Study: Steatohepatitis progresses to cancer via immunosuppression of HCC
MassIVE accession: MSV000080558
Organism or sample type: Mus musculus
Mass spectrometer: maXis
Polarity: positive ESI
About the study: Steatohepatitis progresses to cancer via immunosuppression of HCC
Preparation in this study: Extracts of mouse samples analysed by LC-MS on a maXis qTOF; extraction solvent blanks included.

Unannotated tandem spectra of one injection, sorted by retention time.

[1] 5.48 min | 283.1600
strong (>30%): 274.1563 233.1307 224.1246
medium (5-30%): 283.1585 272.1581 269.1004 263.2353 263.1444 261.8085 260.1385 251.1454 242.1311 241.1174 234.1314 228.1670 227.0295 225.1599 219.1869 215.1218 201.0645 187.1077 171.0329 163.0690 156.0793 149.1354 139.1108 125.0931 121.0929

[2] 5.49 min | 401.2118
strong (>30%): 399.3161 399.1653 383.1986 308.1646 280.1686 263.1384 262.1810 222.1844 123.1157
medium (5-30%): 388.1638 385.1647 364.7653 360.7518 321.1500 320.3022 276.0997 250.1796 239.1437 223.2081 220.2103 211.1469 198.1895 169.0793 160.0866 152.1028 135.0688 128.0660 109.1026

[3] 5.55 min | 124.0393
strong (>30%): 124.0407
weak (<5%): 97.0324

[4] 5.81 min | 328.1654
strong (>30%): 317.1589 316.6588 277.1787
medium (5-30%): 326.1831 325.1367 317.6600 315.1882 305.1543 304.1880 303.6732 303.2416 299.1293 288.0953 285.1614 284.1934 269.1229 256.1626 255.1488 255.0852 247.0868 241.1466 224.1054 217.1940 212.0912 166.0762 161.1263 123.1211 97.0646

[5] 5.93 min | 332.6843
strong (>30%): 310.6746 310.1707 309.6658 289.1552 280.1473 271.1492
medium (5-30%): 321.6812 321.1750 320.1894 289.1296 283.1497 279.2256 278.1674 277.2128 273.0807 263.1392 262.1388 240.1391 227.1953 223.0931 218.0388 204.0684 198.0971 187.1257 144.0884 123.1197 121.0991 119.0854

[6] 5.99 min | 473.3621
strong (>30%): 473.3664 471.3159 449.2588 193.1570 175.1469 173.1330 159.1160
medium (5-30%): 456.3615 455.3437 453.3224 453.2884 450.2589 439.3255 437.3351 431.2478 427.3067 425.3372 285.1821 207.1739 203.1371 187.1455 177.0569 164.1504 149.1322 135.1151 133.1010 109.1014 95.0865

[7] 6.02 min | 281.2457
strong (>30%): 281.2426
medium (5-30%): 279.2493 264.1331 263.2424 262.0479 245.2264 225.0886 225.0562 217.9755 211.1676 209.0968 203.1828 184.1432 169.1209 161.1300 149.0869 133.0950 126.1344 124.1198 111.1156 103.0396 97.0993 97.0621 95.0873 93.0684 83.0852 81.0724 79.0545

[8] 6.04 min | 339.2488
strong (>30%): 339.2495
medium (5-30%): 337.2460 327.1352 326.1684 287.1398 278.0515 257.1429 243.0815 234.1450 224.0573 221.2003 180.0988 176.1123 135.1188 116.9679 109.0686 97.1049 85.0272
weak (<5%): 331.1686 326.6719 317.1598 316.2000 259.0768 249.1405 213.0229 151.0469 145.0517 139.0802

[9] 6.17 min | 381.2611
strong (>30%): 381.2567 379.2427
medium (5-30%): 379.2943 362.2891 361.2706 352.7043 343.2728 327.1591 326.2419 321.1422 279.2220 269.1785 265.2304 255.1718 227.0305 187.0770 161.1331 159.1123 139.1090
weak (<5%): 363.2736 351.1852 346.2346 321.1869 319.1880 300.1543 227.1697 155.0461 145.0689

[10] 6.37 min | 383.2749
strong (>30%): 383.2728
medium (5-30%): 381.2416
weak (<5%): 381.2949 381.1365 375.2636 374.7761 374.2507 368.3128 364.2502 347.2453 314.0934 305.2911 303.2392 298.1533 242.0914 217.1377 213.1676 211.1455 203.1785 199.1414 163.1063 159.1171 148.1101 146.0243 143.1179 124.0808 122.0261 84.0427

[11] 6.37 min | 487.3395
strong (>30%): 487.3428 469.3346 145.0984
medium (5-30%): 485.3266 485.2585 470.3522 451.3374 442.3304 441.3368 433.3085 424.3288 421.3128 387.3019 367.2633 247.1631 235.1725 233.1645 221.1528 213.1608 205.1533 189.1601 187.1476 185.1346 184.0693 161.1305 159.1162 147.1131 95.0866

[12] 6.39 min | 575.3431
strong (>30%): 563.7635 563.2655 557.3207 387.2369 387.1807 373.2229 355.2084 337.1904 301.1635 273.1346 203.1231 185.1157 171.1013 132.0649 125.0960
medium (5-30%): 575.3438 572.3146 556.3660 482.0874 481.0885 478.2440 219.1742 189.1089 177.1643 167.1067 153.0868 115.0390 113.0572
